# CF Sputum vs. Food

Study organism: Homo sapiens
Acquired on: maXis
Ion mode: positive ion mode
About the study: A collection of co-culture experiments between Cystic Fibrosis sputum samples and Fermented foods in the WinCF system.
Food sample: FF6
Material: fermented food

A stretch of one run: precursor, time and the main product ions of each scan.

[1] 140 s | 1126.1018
71.0611 7
97.9232 8
102.9390 7
132.0831 8
188.0713 69
189.0735 9
190.0755 5
195.0877 8
203.0572 7
204.0508 11
205.0961 100
206.0993 7
227.0862 8
537.9195 6
739.2242 6
741.9560 5
766.8414 7
834.7607 8
884.7055 6
894.9637 10
906.8607 5
922.0197 11
923.0155 7
960.4328 10
998.8812 7
1013.0162 8
1072.6639 5
1123.4128 6

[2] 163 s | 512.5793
82.0571 25
127.0892 25
169.1062 27
181.0884 27
187.1095 100
212.1020 39
213.1159 24
221.1094 24
231.1001 32
285.1599 29
303.1590 39
322.9221 25
353.6920 28
364.1725 25
381.1741 42
383.6862 26
395.4048 39
412.3661 26
444.5447 28
454.2663 32
456.7151 47
457.2173 42
457.7165 26
474.4403 25
475.6708 28
487.2505 26
496.2254 30
505.2193 24

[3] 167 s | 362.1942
110.0697 53
116.0704 44
120.0781 29
123.1206 24
126.1006 21
128.0704 22
143.1244 21
147.1113 19
165.0772 20
175.1207 22
183.1493 28
195.1543 20
202.1245 21
203.1063 21
205.0971 22
211.1152 37
215.1410 21
223.1477 22
239.1126 100
249.1422 20
263.1164 21
270.9478 20
270.9937 20
295.1210 20
296.1532 20
298.1852 22
333.1788 20
360.2268 26

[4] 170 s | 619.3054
86.0609 61
96.9500 67
129.0688 59
171.0816 62
189.1283 66
216.1509 72
241.0418 46
242.1078 48
258.1996 48
271.7008 55
272.1302 51
345.0572 47
358.8546 56
401.2046 56
423.2263 54
424.1469 49
450.2248 76
456.2084 100
457.2072 50
467.1682 50
524.1817 47
533.6769 60
547.2957 54
549.2925 50
564.7269 54
581.7791 49
582.2875 59
603.1740 59

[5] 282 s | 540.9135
75.9933 17
128.0770 14
139.0349 15
144.8152 14
153.0033 26
153.9986 16
202.9525 14
209.1506 19
211.0869 23
220.0581 15
233.0966 15
247.0692 15
274.0306 20
300.9890 18
327.0895 16
350.0338 28
352.9477 85
353.9505 34
354.9458 83
355.9467 27
379.0329 62
379.0895 14
380.0405 26
381.0267 100
382.0833 14
504.2586 14
538.9128 26
540.9124 38

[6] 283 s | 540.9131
104.1019 14
110.1064 14
152.9987 34
154.0628 16
157.0802 15
202.9526 23
284.9214 14
310.1239 19
321.2060 14
338.6730 16
342.1830 20
352.9456 68
353.0155 15
354.1967 15
354.9447 96
355.9467 24
379.0306 100
381.0339 49
381.1010 17
381.9241 16
387.1083 22
397.8114 15
434.2567 14
442.9232 15
457.9296 15
493.4040 14
538.9107 23
540.9152 59

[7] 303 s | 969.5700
135.0813 15
226.1181 12
337.2336 12
369.2010 13
430.3309 11
466.3311 11
488.2995 20
489.3429 10
494.2305 15
504.2659 100
504.3360 10
505.2703 46
506.2781 14
510.2784 18
512.2946 10
522.2681 10
536.3445 10
577.2288 10
637.4759 10
737.9278 10
765.2674 10
779.3928 10
868.1604 13
890.0113 10
894.7974 9
921.9933 15
952.8155 11
969.5648 31

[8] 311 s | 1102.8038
283.1694 3
379.0356 3
424.0119 3
480.9258 5
538.9169 8
538.9894 4
539.9227 4
540.8000 3
540.9127 50
541.0228 4
541.9143 21
542.9096 54
543.1461 3
543.9147 14
544.9124 10
560.8972 44
561.8964 7
562.7145 3
562.8959 100
563.9003 24
564.8928 31
565.9024 10
566.9058 5
578.9098 4
580.9067 6
581.9078 5
583.9071 3
584.6451 3

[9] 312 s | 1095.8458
66.0824 6
229.1499 7
281.1291 6
325.0758 6
352.9467 7
446.2392 6
474.6521 7
521.2864 6
538.9152 90
539.0004 6
539.9158 40
540.9124 100
540.9771 8
541.9194 34
542.9091 57
543.9127 9
543.9940 6
544.9017 7
549.2596 6
553.1378 6
560.2411 7
560.8999 22
562.8966 19
565.2983 6
779.0534 6
785.3690 6
786.7009 6
1072.2397 6

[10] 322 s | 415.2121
99.0792 12
107.0491 12
107.0851 11
110.1000 15
111.0490 10
119.0836 100
135.0765 11
146.8241 10
149.0123 10
173.0710 12
179.0688 10
185.1201 10
192.9968 10
208.1312 11
219.1743 18
232.9630 10
237.9929 10
247.1254 11
257.0604 12
267.1226 18
268.1212 10
284.8776 13
305.2040 13
315.1709 10
321.8010 15
331.1355 11
355.2184 10
371.2083 10

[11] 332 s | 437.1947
86.0960 13
95.0433 10
106.0643 12
107.0513 13
110.0710 11
117.0673 10
135.0028 10
140.0801 11
158.9043 11
194.1172 13
201.0746 9
201.1169 11
214.9720 9
249.1235 10
259.0825 10
281.1062 9
292.9736 10
294.1146 11
296.9543 12
302.1493 9
303.1174 11
319.1434 10
337.2044 9
347.1543 16
359.2354 11
398.0815 12
422.2744 13
437.1979 100

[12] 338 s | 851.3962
119.0893 16
273.1414 12
382.1499 15
397.1897 10
399.2203 14
407.2598 11
415.2008 12
419.2327 10
426.7920 12
436.2686 14
437.1939 100
437.2473 18
438.1956 28
439.2340 16
457.1606 11
467.8650 10
477.0854 10
561.2090 10
581.0703 11
591.5438 10
607.1600 14
625.0602 14
668.1658 11
672.1642 15
714.3387 13
759.2362 12
770.8372 12
804.8420 11

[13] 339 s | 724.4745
93.0730 8
131.0070 9
159.0621 7
184.0798 9
223.1773 8
310.1065 8
313.1242 10
391.0608 8
394.7528 8
408.1907 8
412.8142 9
417.0942 9
437.1954 100
438.1951 27
439.2141 9
447.1133 10
448.0385 8
455.1987 9
490.1070 8
513.7396 7
516.8033 8
552.3997 8
555.0800 8
577.0900 9
607.5858 10
621.0457 8
626.4968 10
700.8442 8

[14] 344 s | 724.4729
120.9663 12
147.0848 11
159.0797 13
162.1354 7
184.0643 9
249.1296 9
249.1610 8
269.2751 9
278.8542 11
298.9648 11
304.2813 7
331.2119 9
336.8648 7
356.9331 7
369.0136 10
376.3469 8
380.1472 9
387.1789 11
423.7950 9
434.0457 8
437.1912 100
437.5023 8
438.1952 69
511.1881 9
515.2636 9
573.0811 9
574.2094 8
591.2388 7

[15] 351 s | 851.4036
57.9239 9
80.9463 12
222.0504 8
231.1101 12
304.2884 19
326.9426 8
334.8214 9
337.2555 9
416.2059 10
424.1759 9
436.1897 10
437.1953 100
437.2989 8
438.2026 28
438.2513 10
440.2886 11
441.0063 9
453.1740 9
454.1780 8
456.1750 8
469.1686 10
497.1249 10
509.8814 8
528.1171 9
569.0579 8
576.5080 11
584.1986 9
671.2883 9

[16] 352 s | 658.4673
76.8937 9
109.0618 7
149.1314 8
167.0317 8
183.9916 8
244.2641 100
245.2665 25
246.2328 8
246.2702 9
264.2700 7
265.1678 9
284.9955 8
288.2940 8
288.9488 8
314.8785 9
356.0024 9
361.8055 9
386.2564 10
419.2609 8
433.0773 9
437.1975 24
438.2553 9
453.1819 7
459.1856 8
475.0684 9
480.5519 10
480.8788 8
570.2153 8

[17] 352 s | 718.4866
109.0992 11
164.9189 10
218.2780 8
239.2382 12
265.2520 8
288.2973 10
296.8686 9
304.2855 100
304.3329 10
305.2921 41
306.1460 9
306.2878 12
339.2479 11
356.2800 8
356.8055 10
367.0841 9
400.9938 8
420.2522 10
433.0649 8
437.1973 20
438.1986 8
455.1691 9
473.1812 9
496.9608 9
556.8050 8
577.5135 18
578.5253 8
609.0424 8

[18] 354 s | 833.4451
84.0426 3
184.0751 14
185.0718 3
226.9768 4
341.7386 4
367.1948 4
383.3984 4
419.2373 4
420.2397 11
435.2417 4
437.1940 100
437.2580 7
438.1965 32
439.1973 6
455.1355 3
471.0522 3
493.1971 3
497.0630 4
504.3130 3
522.0137 3
532.1219 3
555.1508 3
578.5432 4
596.3010 3
615.4019 3
688.6422 3
731.3066 3
829.6805 3

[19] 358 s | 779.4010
95.0840 5
137.1383 6
184.0719 8
197.1560 4
201.0858 4
281.2427 5
299.2746 4
303.1381 4
303.2294 100
303.3043 7
304.2316 29
304.2872 4
319.3030 4
321.2448 13
322.2451 7
340.8790 5
365.1860 4
399.1767 4
401.2445 5
432.2172 5
437.1971 10
443.2631 4
465.2669 4
506.2832 5
549.2134 4
614.8936 4
635.5899 4
653.6981 5

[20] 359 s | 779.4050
97.9312 4
142.9343 5
148.1089 4
184.0718 9
196.8047 6
215.0625 6
221.2338 5
246.2330 5
272.8722 4
284.2781 6
288.2938 4
298.2751 6
303.2280 100
303.7549 5
304.2325 18
305.2442 6
321.2315 5
344.7993 5
363.2479 4
425.3233 5
437.1898 12
438.1977 6
439.1967 5
445.1909 5
453.1701 6
582.8209 5
590.9979 5
597.0344 5

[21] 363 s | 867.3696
109.1012 3
121.0974 3
131.0388 3
183.9672 4
184.0743 4
204.0989 3
253.1681 3
283.0188 4
336.2156 3
437.1950 12
452.7462 3
453.1016 3
453.1661 100
453.8509 3
453.9821 3
454.1696 27
455.1717 6
456.4675 3
559.7260 3
587.0891 3
595.1795 3
603.5244 3
605.4853 3
646.4857 3
647.1985 3
766.5925 3
779.0037 3
809.0083 3

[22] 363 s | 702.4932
121.9916 4
142.9079 4
184.0738 4
185.0121 4
200.1790 4
243.2907 5
265.0350 5
268.2616 17
286.2727 27
287.2816 5
287.7267 4
288.2890 100
288.3546 5
289.1768 4
289.2924 17
291.0168 5
304.2839 13
322.8398 4
332.1095 4
343.1986 4
369.3190 5
387.0340 4
416.0432 4
416.2095 4
437.1940 12
582.3401 4
605.5568 7
606.5667 4

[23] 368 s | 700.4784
135.0832 5
161.1372 5
184.0736 5
200.1229 5
224.0304 5
225.1505 5
268.2660 39
269.2668 18
270.2789 5
284.2577 5
286.2726 100
287.2769 20
288.2506 8
288.2900 37
289.2543 8
289.2913 6
303.2316 7
339.1380 6
384.7889 5
388.9960 5
393.3047 5
415.2227 8
437.0327 5
437.1909 19
438.1961 12
440.2050 7
455.1649 5
611.2708 5

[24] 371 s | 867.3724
453.1679 100
453.2330 3
454.1712 25
455.1700 12
456.1697 2

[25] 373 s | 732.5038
95.0857 4
106.0826 5
147.0702 4
163.0453 4
177.0980 4
183.1619 4
184.0745 10
235.1741 4
251.1479 5
281.1427 7
282.2796 14
283.2844 5
300.2879 17
315.1606 4
316.3218 95
316.3742 5
317.2906 4
317.3239 40
317.3771 4
318.2425 4
318.2997 100
319.3030 29
335.2215 4
342.3117 4
347.2688 4
415.2108 6
437.1925 37
438.1943 8

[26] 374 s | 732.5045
119.0889 6
135.0811 4
165.1281 5
184.0726 11
230.1470 4
247.2505 4
252.2674 5
253.2724 4
282.2743 12
282.9786 4
297.9618 5
300.2902 22
305.7426 4
316.3210 100
316.3688 7
317.2105 4
317.3241 21
318.2991 91
319.2175 5
319.3057 18
395.2685 4
397.1812 5
437.1912 29
438.1989 4
439.1958 5
445.1480 4
503.2771 4
616.1704 4

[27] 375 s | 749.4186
97.1026 7
104.1039 8
120.0061 8
135.0026 6
155.1280 7
184.0758 16
198.1200 6
204.0875 6
247.2348 7
310.3058 6
325.1582 6
331.1392 7
335.2221 10
336.2227 6
343.1469 6
357.9212 6
383.8026 6
437.1916 100
438.1984 40
439.1994 9
484.8575 6
499.0807 8
524.2406 6
551.3347 6
577.2902 8
584.2699 7
604.5789 6
605.5556 12

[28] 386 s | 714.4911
81.0661 6
117.9097 6
135.1113 7
162.9794 7
193.1932 8
212.2063 6
245.1547 7
252.2683 13
253.2663 13
264.2715 11
265.2747 7
282.2786 100
283.2803 28
284.2762 7
300.2929 30
301.2170 7
316.3155 10
335.2069 7
337.2262 7
372.1707 6
398.1250 9
411.2407 7
437.1927 19
444.9263 8
470.7672 8
483.0083 7
577.5222 20
578.8250 7

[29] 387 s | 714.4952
99.9817 12
118.9655 12
143.0673 10
151.1394 15
164.9905 11
205.1057 13
244.8997 15
253.2822 11
253.3202 11
254.2702 12
261.2208 12
265.2424 13
282.2791 100
282.3240 11
283.2815 37
283.3403 11
300.2926 56
303.1487 10
307.2256 14
316.3307 14
337.2295 12
359.0282 11
369.9041 16
437.1938 28
506.9994 13
577.5287 32
602.5255 12
618.2899 12

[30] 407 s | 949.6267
171.1391 13
176.0656 14
184.0739 15
215.7921 15
227.1748 17
344.9988 13
417.0991 14
430.9543 14
444.7383 15
453.3481 14
494.1958 16
495.1906 14
496.3387 100
497.3451 53
498.2509 13
518.3165 23
519.3282 22
538.5429 14
582.7828 14
644.8557 15
650.2091 21
651.2519 15
693.9320 16
735.2583 14
805.3843 21
825.6556 22
834.2394 15
945.4801 13

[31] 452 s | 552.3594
95.0104 9
95.0879 10
125.0027 9
149.0229 11
156.0780 13
184.0688 15
187.1056 8
213.1225 8
239.0434 8
277.2138 22
279.1633 10
281.1163 10
282.3207 9
301.1399 25
303.1004 8
305.0970 9
323.1832 9
344.0429 9
359.1451 9
369.8813 9
425.2180 10
453.3816 8
475.8229 9
490.2791 10
507.3846 11
533.0120 9
550.1694 8
552.3583 100

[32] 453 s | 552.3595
102.0697 12
107.0863 15
119.0870 13
125.0012 12
131.0894 16
184.0697 36
186.0884 12
197.0809 15
239.1049 13
252.1258 14
258.2799 13
270.2769 14
271.1491 13
272.9412 12
277.2153 33
293.2189 15
301.1400 16
303.1400 14
309.9459 14
318.1961 12
319.2217 15
396.2911 13
425.2182 14
454.3473 13
461.7497 12
467.2549 12
550.6302 20
552.3608 100

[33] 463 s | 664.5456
86.0978 14
109.1013 11
184.0772 12
203.0610 12
227.0845 10
252.2702 17
258.1167 10
264.2711 18
265.2663 9
273.2234 10
319.2260 28
320.2248 16
321.1990 21
321.2367 76
322.2603 14
323.1927 12
323.2157 17
363.2793 10
366.2994 100
367.2985 27
368.3839 10
406.2613 10
409.3724 10
477.3544 10
494.2834 10
520.5215 14
521.5119 19
619.6249 12

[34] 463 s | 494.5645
98.9803 11
105.0350 9
120.0674 8
133.0788 8
153.0850 8
155.0081 8
176.0679 9
184.0737 9
184.1159 8
193.0081 9
194.1116 11
195.1349 9
196.0996 10
209.1853 10
259.9403 9
271.2391 10
278.2173 9
319.0083 11
355.3186 16
364.0587 8
374.1829 9
387.1868 9
397.3717 8
403.3138 11
413.1981 9
417.3988 9
492.5569 8
494.5641 100

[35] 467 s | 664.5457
184.0759 18
184.2181 6
259.1077 6
264.2682 15
265.2598 6
266.2805 7
283.2850 6
319.2255 14
321.2396 64
322.2463 14
323.1849 7
363.1528 6
363.2567 12
363.2848 6
365.2698 6
366.2982 100
366.3683 7
367.0002 7
367.2557 12
367.3048 34
368.3040 8
378.9892 7
438.5341 7
464.3198 6
507.2680 6
520.5101 11
521.3745 7
521.5082 12

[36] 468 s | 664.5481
137.0964 8
184.0712 24
190.9973 9
238.2079 9
252.2714 10
282.2820 8
303.2401 8
318.2063 8
318.9727 9
321.2401 100
322.2415 18
343.2197 11
357.1959 9
361.2271 9
364.2997 8
366.2986 99
366.3701 9
367.3011 32
377.2845 8
379.2766 10
457.3089 8
477.3567 9
478.3232 9
481.8685 9
502.5034 21
520.5192 15
521.5072 14
589.4131 9

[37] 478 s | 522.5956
95.0858 14
102.0956 18
104.1073 14
106.0662 16
106.9977 15
111.1182 15
128.1152 14
130.0439 16
130.0870 16
138.0569 14
138.0989 14
157.0953 15
164.9315 15
173.1390 17
184.0769 20
210.1493 14
225.1056 15
245.1887 14
270.2752 23
298.3390 17
303.1863 14
307.2285 17
325.2713 21
408.2666 15
408.3108 14
502.3811 14
520.3953 18
522.5948 100

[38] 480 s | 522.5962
86.0591 11
102.0656 13
110.0689 10
118.0803 10
121.0735 10
132.0671 11
133.0880 10
155.1059 12
157.1003 11
177.1140 18
184.0746 17
196.1024 11
230.1623 11
233.1689 11
239.2338 10
264.2658 14
265.1452 12
278.1809 12
285.0495 10
291.2318 11
303.2317 11
321.2448 10
351.2910 10
380.7754 10
427.2108 14
484.3698 12
510.4021 11
522.5960 100

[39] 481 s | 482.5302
125.0004 12
139.0256 15
167.0754 12
177.1643 12
181.0510 12
182.0500 11
183.1163 16
184.0762 16
189.0929 11
199.0502 12
216.9818 12
226.2616 11
235.1316 16
250.1756 12
254.2862 15
256.2583 11
268.1770 11
286.3052 11
309.1902 12
326.8419 12
341.3087 12
342.3046 11
437.2531 16
437.3570 12
464.3757 11
464.5091 12
480.5425 16
482.5282 100

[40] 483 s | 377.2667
47.9330 79
117.8861 58
124.9360 61
135.1207 72
136.8360 100
137.0546 68
143.0833 87
147.1167 71
153.1294 58
184.0756 75
185.0421 66
191.1817 67
195.0960 70
196.0914 72
203.1858 62
204.0623 92
209.1078 59
217.0872 57
236.1723 58
244.0792 68
252.1636 71
264.2754 63
278.1844 80
301.0551 67
317.1792 62
341.3126 57
343.2667 84
343.3133 57

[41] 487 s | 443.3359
103.0381 16
121.0687 14
128.0662 13
141.0679 14
145.0814 14
146.0960 15
172.1237 15
184.0761 19
185.0751 16
209.1283 16
212.0881 14
220.1150 14
223.0711 15
231.0624 14
261.1346 33
272.0031 14
272.1704 14
282.3079 13
293.1955 15
307.7177 19
321.2961 16
323.9096 14
389.3146 15
395.2161 14
403.2829 18
419.2580 14
426.3454 16
443.3362 100

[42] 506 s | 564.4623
85.0992 6
93.9650 7
133.0995 7
184.0699 13
198.0475 7
199.0559 6
203.1489 7
204.1503 7
215.1412 7
219.1737 100
220.1769 38
225.1000 6
227.1805 7
235.1013 7
264.2696 10
265.1454 9
268.1218 6
270.2790 29
272.2879 7
286.3077 6
294.2067 7
304.2850 6
305.2098 15
309.2288 7
321.1388 6
378.2779 7
421.3712 7
564.4559 49

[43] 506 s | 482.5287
115.0884 11
118.0847 12
122.0642 9
135.9190 10
139.0882 15
163.1039 10
181.0136 12
182.0984 10
183.1111 12
184.0739 16
199.0161 18
213.0695 19
217.0319 9
226.2596 12
238.1805 10
254.2856 16
258.2786 27
282.3109 12
379.3827 10
422.3521 10
437.3130 11
464.5114 12
465.3504 36
466.3509 19
467.2933 10
467.3750 10
480.5488 29
482.5292 100

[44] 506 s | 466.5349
110.1003 11
112.0844 13
125.0026 13
131.0890 13
145.1028 10
158.9921 15
181.0243 10
181.0484 12
189.1286 10
195.0573 11
197.0697 13
199.0475 10
210.0805 13
213.9416 12
220.1263 10
221.1302 11
235.1439 22
275.2414 13
294.3295 14
296.2902 12
322.3439 10
353.2214 11
364.2335 11
415.2212 12
419.3223 10
419.3548 12
447.3575 11
466.5391 100

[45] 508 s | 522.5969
86.0977 5
98.9823 5
101.0598 5
104.1059 5
110.1001 5
119.0781 4
149.0973 5
179.1767 5
184.0708 7
191.0000 6
239.1751 4
252.2696 10
264.2673 17
264.3073 6
265.2733 9
268.2939 5
269.1933 5
270.3092 4
286.3122 5
288.2832 4
300.2997 4
345.4189 4
383.3535 16
384.3573 5
392.9181 4
404.3360 4
520.5197 5
522.5968 100

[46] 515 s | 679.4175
140.0685 6
184.0728 90
185.0769 7
219.1690 8
229.1443 6
258.7977 6
261.2242 6
267.1217 6
268.1242 6
269.1254 5
321.2397 9
323.1788 10
326.1992 5
328.1624 6
348.2480 6
349.2706 11
353.1940 8
353.2671 7
361.3297 8
366.2699 5
392.3715 6
434.1807 7
466.5419 6
495.4133 6
499.7036 6
530.3079 7
567.8499 7
679.4198 100

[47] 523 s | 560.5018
95.0801 7
121.0975 6
144.0652 6
147.9442 7
149.0610 6
152.1420 7
161.1314 6
173.0424 6
184.0751 8
189.1652 7
193.1047 7
219.1712 11
258.1390 7
263.2421 8
270.2806 11
273.2266 7
277.1804 7
289.2495 7
298.3190 9
301.1372 7
313.2720 7
318.2489 8
320.2948 7
323.3508 6
327.2264 8
360.3999 7
525.4660 6
560.5020 100

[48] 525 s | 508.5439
85.1047 6
95.0491 6
97.0655 7
116.1164 7
126.0626 7
140.0848 6
151.1531 6
162.0621 6
175.0987 6
184.0739 11
217.1254 7
254.2846 5
256.2703 5
256.3028 5
268.3046 6
282.3130 11
283.2164 5
292.2357 5
303.2317 5
309.1643 5
323.6585 6
327.3416 6
336.2305 5
366.2011 5
371.7568 6
380.7744 6
464.3056 5
508.5436 100

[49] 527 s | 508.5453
122.9377 14
123.1185 12
124.0821 10
156.0806 11
161.0995 13
161.1324 11
176.0787 10
183.1113 11
186.1064 12
196.7852 11
234.1544 11
240.2590 10
254.3084 9
256.2606 10
257.2650 15
259.2808 9
270.2810 9
276.2913 10
280.9065 11
282.3108 11
285.2955 11
326.2807 9
363.6762 12
450.2424 10
492.5457 12
499.2416 11
505.3227 11
508.5472 100

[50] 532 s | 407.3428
80.0455 13
96.0810 11
116.9834 13
124.0354 13
124.9994 20
126.1185 11
128.1176 13
137.0917 13
147.0751 9
157.0977 9
181.1178 14
184.0705 26
186.1197 13
189.0382 12
195.0876 13
201.0040 15
216.1188 12
231.0950 11
251.0616 11
262.2529 10
263.2582 11
269.3012 14
287.2684 11
345.2788 13
350.1866 10
405.2963 16
405.3369 12
407.3419 100

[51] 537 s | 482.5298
84.0806 4
104.1098 4
125.0667 4
138.0941 4
152.0730 4
168.0760 4
182.1488 4
183.1191 4
215.9665 4
218.1659 4
226.2517 8
240.2685 5
243.2779 4
254.2800 14
255.2804 8
256.2736 4
258.2803 10
266.3209 4
282.3124 9
286.3062 6
298.3116 4
335.3300 5
338.3763 4
376.1727 4
464.5275 13
465.5651 4
480.5475 30
482.5291 100
